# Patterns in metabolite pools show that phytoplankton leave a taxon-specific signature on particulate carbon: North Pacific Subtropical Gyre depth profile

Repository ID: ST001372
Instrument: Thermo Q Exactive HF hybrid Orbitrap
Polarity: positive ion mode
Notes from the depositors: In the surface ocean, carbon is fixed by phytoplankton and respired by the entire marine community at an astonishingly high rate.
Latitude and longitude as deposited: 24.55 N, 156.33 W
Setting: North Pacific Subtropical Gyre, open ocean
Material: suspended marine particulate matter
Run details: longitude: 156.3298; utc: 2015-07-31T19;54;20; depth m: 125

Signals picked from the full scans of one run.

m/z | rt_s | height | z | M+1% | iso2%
177.087 | 176 | 4.1e4 | - | - | -
110.522 | 177 | 4.1e4 | - | - | -
144.138 | 177 | 2.6e4 | - | - | -
134.063 | 177 | 2.6e4 | - | - | -
171.076 | 177 | 3.4e4 | - | - | -
200.103 | 178 | 2.9e4 | - | - | -
202.083 | 178 | 2.9e4 | - | - | -
128.107 | 178 | 1.5e5 | - | - | -
197.154 | 178 | 5.6e4 | - | - | -
339.165 | 178 | 4.3e4 | - | - | -
177.055 | 178 | 2.5e4 | - | - | -
114.067 | 178 | 4.0e5 | - | - | -
99.045 | 178 | 3.6e5 | - | - | -
113.071 | 178 | 3.2e5 | - | - | -
266.160 | 178 | 3.0e5 | 1 | 13 | -
115.087 | 178 | 2.1e5 | - | - | -
172.108 | 178 | 2.0e5 | - | - | -
135.077 | 178 | 1.3e5 | - | - | -
103.051 | 178 | 1.2e5 | - | - | -
131.118 | 178 | 3.5e4 | - | - | -
190.119 | 178 | 3.4e4 | - | - | -
162.087 | 178 | 3.3e4 | - | - | -
326.181 | 178 | 2.9e4 | - | - | -
105.066 | 178 | 2.7e4 | - | - | -
100.040 | 179 | 2.3e5 | - | - | -
111.056 | 179 | 1.2e5 | - | - | -
214.115 | 179 | 6.1e4 | - | - | -
279.159 | 179 | 4.8e4 | - | - | -
292.176 | 179 | 4.0e4 | - | - | -
136.062 | 179 | 2.3e5 | - | - | -
127.050 | 179 | 1.1e5 | - | - | -
171.102 | 179 | 3.6e4 | - | - | -
168.077 | 180 | 5.9e4 | - | - | -
143.045 | 180 | 4.0e4 | - | - | -
127.087 | 180 | 3.1e5 | - | - | -
197.104 | 180 | 1.8e5 | - | - | -
116.082 | 180 | 1.7e5 | - | - | -
168.113 | 180 | 9.2e4 | - | - | -
174.124 | 180 | 7.6e4 | - | - | -
102.067 | 180 | 5.9e4 | - | - | -
186.124 | 180 | 4.4e4 | - | - | -
157.109 | 180 | 3.9e4 | - | - | -
151.091 | 180 | 3.9e4 | - | - | -
118.098 | 180 | 3.0e4 | - | - | -
164.082 | 180 | 2.7e4 | - | - | -
359.134 | 180 | 4.5e4 | - | - | -
153.102 | 180 | 2.8e4 | - | - | -
136.062 | 181 | 1.5e5 | - | - | -
208.191 | 181 | 1.3e5 | - | - | -
159.077 | 181 | 6.5e4 | - | - | -
141.085 | 181 | 4.8e4 | - | - | -
107.071 | 181 | 1.5e5 | - | - | -
243.183 | 181 | 7.0e4 | - | - | -
151.092 | 181 | 4.9e4 | - | - | -
130.050 | 181 | 4.2e4 | - | - | -
169.141 | 181 | 2.9e4 | - | - | -
352.197 | 181 | 2.6e4 | - | - | -
289.128 | 181 | 8.9e4 | - | - | -
174.088 | 181 | 6.4e4 | - | - | -
273.131 | 181 | 3.6e4 | - | - | -
238.130 | 181 | 3.3e4 | - | - | -
115.123 | 181 | 3.1e4 | - | - | -
188.103 | 182 | 8.0e4 | - | - | -
149.056 | 182 | 3.3e4 | - | - | -
150.085 | 182 | 1.9e5 | 1 | 9 | -
196.091 | 182 | 1.5e5 | - | - | -
218.073 | 182 | 5.8e4 | - | - | -
329.121 | 182 | 2.8e4 | - | - | -
104.090 | 183 | 2.8e4 | - | - | -
448.351 | 184 | 5.8e4 | - | - | -
316.212 | 184 | 3.1e4 | - | - | -
182.093 | 185 | 3.8e4 | - | - | -
136.062 | 185 | 2.1e5 | - | - | -
113.024 | 185 | 1.5e5 | - | - | -
97.065 | 185 | 7.2e4 | - | - | -
121.102 | 185 | 3.2e4 | - | - | -
142.086 | 185 | 2.9e4 | - | - | -
172.170 | 185 | 2.7e4 | - | - | -
172.072 | 185 | 3.7e4 | - | - | -
181.084 | 185 | 3.7e4 | - | - | -
134.081 | 186 | 3.0e4 | - | - | -
149.092 | 186 | 6.8e4 | - | - | -
133.061 | 187 | 1.4e5 | 1 | 16 | -
91.051 | 187 | 7.2e4 | - | - | -
173.092 | 187 | 5.5e4 | - | - | -
222.098 | 187 | 3.5e4 | - | - | -
130.069 | 187 | 3.1e4 | - | - | -
171.102 | 187 | 3.0e4 | - | - | -
100.059 | 187 | 2.8e4 | - | - | -
101.097 | 187 | 2.7e4 | - | - | -
457.112 | 187 | 5.6e4 | - | - | -
119.045 | 187 | 2.7e4 | - | - | -
229.141 | 188 | 4.4e4 | - | - | -
104.071 | 188 | 1.6e5 | - | - | -
100.051 | 188 | 3.8e4 | - | - | -
136.062 | 189 | 3.4e5 | - | - | -
127.050 | 189 | 1.4e5 | - | - | -
141.047 | 189 | 1.1e5 | 1 | 19 | -
113.035 | 189 | 2.7e4 | - | - | -
439.102 | 189 | 6.3e4 | - | - | -
306.708 | 189 | 6.0e4 | - | - | -
148.080 | 190 | 3.3e4 | - | - | -
143.101 | 191 | 3.2e4 | - | - | -
221.170 | 192 | 6.4e4 | - | - | -
163.098 | 192 | 6.5e4 | - | - | -
171.102 | 192 | 2.6e4 | - | - | -
376.217 | 192 | 2.6e4 | - | - | -
97.040 | 193 | 4.4e4 | - | - | -
159.969 | 193 | 1.8e5 | - | - | -
113.024 | 193 | 1.5e5 | - | - | -
214.115 | 193 | 5.2e4 | - | - | -
111.081 | 193 | 4.2e4 | - | - | -
200.972 | 193 | 4.0e4 | - | - | -
112.040 | 193 | 3.6e4 | - | - | -
115.039 | 193 | 3.4e4 | - | - | -
158.129 | 193 | 2.8e4 | - | - | -
100.064 | 193 | 2.7e4 | - | - | -
129.055 | 193 | 2.5e4 | - | - | -
92.035 | 193 | 3.6e4 | - | - | -
375.214 | 194 | 2.7e5 | 2 | 39 | -
156.077 | 194 | 1.3e5 | - | - | -
95.061 | 194 | 1.1e5 | - | - | -
154.098 | 194 | 9.7e4 | - | - | -
161.092 | 194 | 4.5e4 | - | - | -
334.140 | 194 | 8.7e4 | 1 | 21 | -
131.045 | 194 | 7.1e4 | - | - | -
184.108 | 194 | 5.5e4 | - | - | -
204.098 | 194 | 2.6e4 | - | - | -
186.088 | 194 | 8.9e4 | - | - | -
120.056 | 194 | 4.5e4 | - | - | -
132.077 | 194 | 4.4e4 | - | - | -
213.283 | 194 | 4.0e4 | - | - | -
214.900 | 194 | 3.8e4 | - | - | -
185.104 | 194 | 3.6e4 | - | - | -
812.141 | 194 | 3.5e4 | - | - | -
198.124 | 195 | 2.5e4 | - | - | -
110.522 | 195 | 4.7e4 | - | - | -
393.153 | 195 | 4.3e4 | - | - | -
137.082 | 195 | 2.0e5 | - | - | -
154.061 | 196 | 3.0e4 | - | - | -
342.153 | 197 | 2.9e4 | - | - | -
144.077 | 197 | 9.1e4 | - | - | -
123.044 | 198 | 9.4e4 | - | - | -
231.116 | 198 | 8.5e4 | - | - | -
153.091 | 198 | 6.9e4 | - | - | -
157.086 | 198 | 5.5e4 | - | - | -
115.039 | 198 | 4.7e4 | - | - | -
171.102 | 198 | 3.9e4 | - | - | -
141.055 | 198 | 3.4e4 | - | - | -
185.117 | 198 | 3.3e4 | - | - | -
138.055 | 198 | 3.0e4 | - | - | -
113.097 | 198 | 2.9e4 | - | - | -
129.128 | 198 | 5.4e4 | - | - | -
123.092 | 198 | 4.3e4 | - | - | -
137.071 | 198 | 2.9e4 | - | - | -
115.051 | 199 | 2.1e5 | - | - | -
132.113 | 199 | 3.4e4 | - | - | -
171.088 | 199 | 3.2e4 | - | - | -
141.077 | 199 | 3.1e4 | - | - | -
120.024 | 199 | 5.7e4 | - | - | -
213.284 | 199 | 3.5e4 | - | - | -
214.900 | 199 | 3.4e4 | - | - | -
110.522 | 200 | 5.1e4 | - | - | -
865.052 | 200 | 2.7e4 | - | - | -
138.085 | 200 | 2.7e4 | - | - | -
170.985 | 200 | 3.4e4 | - | - | -
313.128 | 201 | 8.4e4 | - | - | -
433.532 | 202 | 5.7e4 | - | - | -
353.121 | 202 | 3.3e4 | - | - | -
159.017 | 202 | 5.6e4 | - | - | -
111.081 | 202 | 2.8e4 | - | - | -
110.080 | 202 | 2.6e4 | - | - | -
128.082 | 203 | 1.2e5 | - | - | -
141.102 | 203 | 2.8e4 | - | - | -
343.137 | 203 | 2.6e4 | - | - | -
109.076 | 203 | 4.0e5 | - | - | -
125.071 | 203 | 1.7e5 | - | - | -
152.118 | 203 | 1.3e5 | - | - | -
183.124 | 203 | 9.9e4 | - | - | -
154.134 | 203 | 5.8e4 | - | - | -
110.522 | 203 | 5.1e4 | - | - | -
96.069 | 203 | 3.7e4 | - | - | -
208.083 | 203 | 2.9e4 | - | - | -
208.156 | 204 | 2.6e4 | - | - | -
163.039 | 204 | 2.3e5 | 1 | 9 | -
358.209 | 204 | 9.8e4 | 2 | 39 | -
118.069 | 205 | 4.0e4 | - | - | -
111.081 | 205 | 3.4e4 | - | - | -
271.152 | 205 | 3.1e4 | - | - | -
137.096 | 206 | 2.9e4 | - | - | -
173.117 | 206 | 2.8e4 | - | - | -
123.044 | 206 | 2.6e4 | - | - | -
138.055 | 207 | 2.7e4 | - | - | -
169.145 | 207 | 1.2e5 | - | - | -
211.119 | 207 | 4.7e4 | - | - | -
199.119 | 207 | 4.6e4 | - | - | -
152.036 | 207 | 3.1e5 | - | - | -
202.997 | 207 | 2.7e5 | - | - | -
110.009 | 207 | 2.4e5 | - | - | -
94.046 | 207 | 2.4e5 | - | - | -
112.087 | 207 | 2.0e5 | - | - | -
150.103 | 207 | 1.9e5 | - | - | -
99.513 | 207 | 1.5e5 | - | - | -
115.964 | 207 | 1.4e5 | - | - | -
218.975 | 207 | 1.4e5 | - | - | -
192.062 | 207 | 1.2e5 | - | - | -
136.087 | 207 | 1.0e5 | - | - | -
184.986 | 207 | 9.7e4 | - | - | -
141.007 | 207 | 8.9e4 | - | - | -
112.967 | 207 | 8.7e4 | - | - | -
169.109 | 207 | 7.1e4 | - | - | -
102.075 | 207 | 7.0e4 | - | - | -
141.984 | 207 | 6.4e4 | - | - | -
171.007 | 207 | 6.1e4 | - | - | -
117.960 | 207 | 5.7e4 | - | - | -
100.511 | 207 | 5.3e4 | - | - | -
323.091 | 207 | 4.8e4 | - | - | -
118.035 | 207 | 4.0e4 | - | - | -
171.124 | 207 | 3.9e4 | - | - | -
184.030 | 207 | 3.8e4 | - | - | -
174.957 | 207 | 3.3e4 | - | - | -
99.014 | 207 | 3.2e4 | - | - | -
186.981 | 207 | 3.2e4 | - | - | -
183.989 | 207 | 3.2e4 | - | - | -
143.004 | 207 | 2.9e4 | - | - | -
149.082 | 207 | 2.9e4 | - | - | -
116.972 | 207 | 2.8e4 | - | - | -
388.216 | 208 | 3.1e4 | - | - | -
142.123 | 208 | 4.5e4 | - | - | -
146.961 | 208 | 3.5e4 | - | - | -
213.149 | 208 | 2.8e4 | - | - | -
139.098 | 208 | 2.4e5 | - | - | -
99.092 | 208 | 2.2e5 | - | - | -
275.889 | 208 | 1.5e5 | - | - | -
138.066 | 208 | 1.4e5 | - | - | -
148.977 | 208 | 1.3e5 | - | - | -
181.109 | 208 | 9.3e4 | - | - | -
110.522 | 208 | 7.0e4 | - | - | -
266.884 | 208 | 6.0e4 | - | - | -
126.972 | 208 | 5.9e4 | - | - | -
148.087 | 208 | 3.6e4 | - | - | -
270.910 | 208 | 3.5e4 | - | - | -
131.974 | 209 | 3.2e5 | - | - | -
303.884 | 209 | 1.8e5 | - | - | -
130.967 | 209 | 1.2e5 | - | - | -
111.969 | 209 | 8.5e4 | - | - | -
186.956 | 209 | 7.7e4 | - | - | -
170.469 | 209 | 6.3e4 | - | - | -
149.956 | 209 | 5.8e4 | - | - | -
156.966 | 209 | 2.5e4 | - | - | -
176.972 | 209 | 7.5e4 | - | - | -
114.972 | 209 | 3.0e4 | - | - | -
433.030 | 210 | 2.2e5 | - | - | -
111.080 | 210 | 2.8e4 | - | - | -
490.757 | 210 | 7.8e4 | 2 | 51 | -
180.124 | 210 | 3.2e4 | - | - | -
114.965 | 211 | 3.3e4 | - | - | -
213.284 | 211 | 3.2e4 | - | - | -
214.900 | 211 | 3.1e4 | - | - | -
183.088 | 211 | 2.7e4 | - | - | -
118.069 | 211 | 3.8e4 | - | - | -
111.081 | 211 | 3.1e4 | - | - | -
171.138 | 211 | 2.3e5 | 1 | 9 | -
211.131 | 211 | 6.3e4 | - | - | -
181.145 | 212 | 2.8e4 | - | - | -
418.553 | 212 | 6.1e4 | - | - | -
206.140 | 212 | 4.1e4 | - | - | -
488.729 | 213 | 1.1e5 | 2 | 49 | -
183.989 | 213 | 2.6e4 | - | - | -
343.137 | 214 | 3.2e4 | - | - | -
110.072 | 214 | 1.2e5 | - | - | -
127.050 | 214 | 9.2e4 | - | - | -
167.093 | 215 | 3.8e4 | - | - | -
271.118 | 215 | 5.8e4 | - | - | -
511.241 | 216 | 1.4e5 | 1 | 24 | -
299.258 | 216 | 2.7e4 | - | - | -
251.186 | 216 | 2.1e5 | 1 | 13 | -
316.223 | 216 | 3.3e4 | - | - | -
111.081 | 216 | 2.5e4 | - | - | -
273.167 | 217 | 3.5e5 | 1 | 12 | -
296.243 | 217 | 4.7e4 | - | - | -
432.281 | 217 | 1.1e5 | 1 | 19 | -
415.254 | 217 | 4.3e4 | - | - | -
460.312 | 217 | 3.2e4 | - | - | -
437.236 | 217 | 2.7e4 | - | - | -
279.171 | 217 | 2.6e4 | - | - | -
138.103 | 218 | 1.8e5 | - | - | -
334.186 | 218 | 3.4e4 | - | - | -
473.778 | 218 | 4.6e4 | - | - | -
110.522 | 219 | 8.1e4 | - | - | -
111.081 | 219 | 2.7e4 | - | - | -
191.129 | 220 | 2.7e4 | - | - | -
206.045 | 220 | 1.8e5 | 1 | 9 | -
474.279 | 220 | 2.6e4 | - | - | -
178.109 | 221 | 3.4e4 | - | - | -
195.088 | 221 | 1.8e5 | 1 | 9 | -
313.128 | 221 | 3.1e4 | - | - | -
215.164 | 221 | 3.0e4 | - | - | -
389.142 | 222 | 3.5e4 | - | - | -
399.223 | 223 | 1.4e5 | 1 | 19 | -
250.180 | 223 | 1.1e5 | - | - | -
444.281 | 223 | 9.6e4 | 1 | 21 | -
285.205 | 223 | 7.1e4 | 2 | 31 | -
446.260 | 223 | 3.7e4 | - | - | -
214.900 | 223 | 2.8e4 | - | - | -
111.081 | 223 | 2.7e4 | - | - | -
416.249 | 223 | 2.2e5 | 1 | 19 | -
421.205 | 223 | 2.1e5 | 1 | 18 | -
216.095 | 223 | 8.6e4 | - | - | -
167.129 | 224 | 1.9e5 | - | - | -
165.114 | 224 | 1.5e5 | - | - | -
130.098 | 224 | 1.3e5 | - | - | -
140.118 | 224 | 7.4e4 | - | - | -
153.114 | 224 | 7.1e4 | - | - | -
142.134 | 224 | 3.2e4 | - | - | -
326.181 | 224 | 2.9e4 | - | - | -
239.089 | 225 | 3.8e5 | 1 | 11 | -
122.072 | 225 | 3.0e5 | 1 | 7 | -
398.239 | 225 | 1.9e5 | 1 | 18 | -
173.081 | 225 | 1.1e5 | - | - | -
151.098 | 225 | 6.5e4 | - | - | -
331.137 | 225 | 5.8e4 | - | - | -
262.165 | 225 | 4.8e4 | - | - | -
234.134 | 225 | 3.2e4 | - | - | -
370.208 | 225 | 2.7e5 | 1 | 16 | -
335.170 | 225 | 2.2e5 | 1 | 16 | -
279.171 | 226 | 9.2e4 | - | - | -
260.186 | 226 | 7.4e4 | - | - | -
130.008 | 226 | 2.7e4 | - | - | -
444.744 | 226 | 2.6e4 | - | - | -
158.003 | 226 | 3.6e4 | - | - | -
253.658 | 227 | 7.1e4 | 2 | 25 | -
233.608 | 229 | 9.3e4 | 2 | 27 | -
118.069 | 229 | 3.9e4 | - | - | -
409.225 | 229 | 3.1e4 | - | - | -
307.716 | 230 | 4.9e4 | - | - | -
361.203 | 230 | 2.5e4 | - | - | -
343.137 | 231 | 1.0e5 | 1 | 17 | -
338.181 | 231 | 3.2e4 | - | - | -
321.155 | 231 | 3.2e4 | - | - | -
435.184 | 231 | 3.0e4 | - | - | -
366.213 | 231 | 4.8e4 | - | - | -
375.163 | 231 | 2.9e5 | 1 | 16 | -
335.170 | 231 | 1.2e5 | - | - | -
370.208 | 232 | 1.2e5 | - | - | -
390.888 | 232 | 2.9e4 | 3 | 53 | -
194.118 | 232 | 2.0e5 | - | - | -
329.150 | 232 | 5.7e4 | - | - | -
102.022 | 232 | 3.0e4 | - | - | -
130.017 | 232 | 2.6e4 | - | - | -
151.092 | 233 | 5.2e4 | - | - | -
214.064 | 233 | 3.4e4 | - | - | -
143.049 | 233 | 5.2e4 | - | - | -
94.046 | 233 | 2.0e5 | - | - | -
216.096 | 233 | 7.7e4 | - | - | -
432.574 | 233 | 5.6e4 | 3 | 52 | -
142.052 | 233 | 4.6e4 | - | - | -
152.036 | 234 | 1.4e5 | - | - | -
110.522 | 234 | 9.1e4 | - | - | -
165.068 | 234 | 6.3e4 | - | - | -
403.724 | 234 | 3.3e4 | - | - | -
323.091 | 234 | 2.8e4 | - | - | -
180.073 | 234 | 3.2e5 | - | - | -
153.033 | 234 | 1.5e5 | - | - | -
170.118 | 234 | 6.5e4 | - | - | -
188.128 | 234 | 3.8e4 | - | - | -
125.038 | 235 | 3.3e5 | - | - | -
124.041 | 235 | 2.5e5 | 1 | 6 | -
210.110 | 235 | 2.8e4 | - | - | -
184.030 | 235 | 4.6e4 | - | - | -
183.078 | 235 | 3.0e4 | - | - | -
262.050 | 235 | 1.3e5 | - | - | -
182.033 | 235 | 1.1e5 | - | - | -
181.072 | 235 | 5.6e4 | - | - | -
172.133 | 235 | 5.6e4 | - | - | -
146.060 | 236 | 1.6e5 | - | - | -
124.044 | 236 | 8.6e4 | 1 | 18 | -
166.065 | 236 | 8.3e4 | - | - | -
152.017 | 236 | 5.2e4 | - | - | -
292.027 | 236 | 3.0e4 | - | - | -
143.004 | 236 | 2.9e4 | - | - | -
461.238 | 236 | 2.9e4 | - | - | -
376.203 | 236 | 8.3e4 | 2 | 31 | -
95.044 | 236 | 4.7e4 | - | - | -
165.070 | 236 | 3.4e4 | - | - | -
124.042 | 236 | 2.6e5 | - | - | -
141.007 | 236 | 7.1e4 | - | - | -
180.575 | 236 | 3.8e4 | - | - | -
213.284 | 236 | 2.7e4 | - | - | -
395.727 | 237 | 4.6e4 | 2 | 41 | -
214.900 | 237 | 2.6e4 | - | - | -
141.047 | 237 | 1.1e5 | - | - | -
152.039 | 238 | 5.2e4 | - | - | -
217.155 | 238 | 3.5e4 | - | - | -
94.546 | 238 | 3.1e4 | - | - | -
350.218 | 239 | 3.3e5 | 1 | 19 | -
287.149 | 239 | 3.1e5 | 1 | 16 | -
327.142 | 239 | 1.2e5 | - | - | -
229.107 | 239 | 4.7e4 | - | - | -
322.186 | 239 | 3.6e4 | - | - | -
